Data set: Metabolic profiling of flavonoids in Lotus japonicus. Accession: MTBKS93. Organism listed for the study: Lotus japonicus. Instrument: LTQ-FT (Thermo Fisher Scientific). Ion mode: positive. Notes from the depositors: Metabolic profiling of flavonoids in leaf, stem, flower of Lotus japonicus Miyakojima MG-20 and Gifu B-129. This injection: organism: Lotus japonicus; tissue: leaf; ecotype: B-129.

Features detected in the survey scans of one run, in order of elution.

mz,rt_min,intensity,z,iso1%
295.268,27.20,5.3e4,-,-
513.220,27.20,2.4e4,-,-
250.210,27.22,4.2e4,-,-
711.180,27.25,3.8e4,1,33
433.128,27.25,2.4e4,1,17
455.118,27.28,1.2e5,1,19
349.091,27.28,8.8e4,1,14
272.192,27.28,5.8e4,-,-
305.158,27.28,4.2e4,-,-
376.034,27.28,2.4e4,-,-
425.180,27.30,7.3e4,1,17
403.198,27.30,6.1e4,1,19
549.257,27.30,4.8e4,1,25
751.283,27.30,2.8e4,1,44
420.225,27.31,8.3e4,1,21
746.327,27.31,2.0e4,1,34
300.203,27.33,2.5e4,-,-
505.363,27.34,4.4e4,-,-
376.034,27.36,2.3e4,-,-
295.268,27.37,5.4e4,-,-
252.218,27.39,7.0e4,-,-
368.097,27.39,2.7e4,-,-
411.139,27.39,2.3e4,-,-
346.115,27.40,6.8e4,1,17
261.132,27.40,3.4e4,-,-
619.166,27.42,4.0e4,1,30
363.141,27.42,3.0e4,-,-
423.242,27.51,3.8e4,2,39
271.185,27.51,2.0e4,-,-
611.164,27.53,2.8e4,1,31
284.208,27.55,3.7e4,-,-
342.860,27.56,9.2e4,3,45
252.218,27.58,7.6e4,-,-
513.787,27.58,6.0e4,2,42
386.090,27.59,3.8e4,-,-
381.134,27.61,4.7e4,-,-
328.234,27.61,3.5e4,-,-
425.180,27.62,1.1e5,1,22
420.225,27.62,8.3e4,1,21
805.390,27.62,3.7e4,1,46
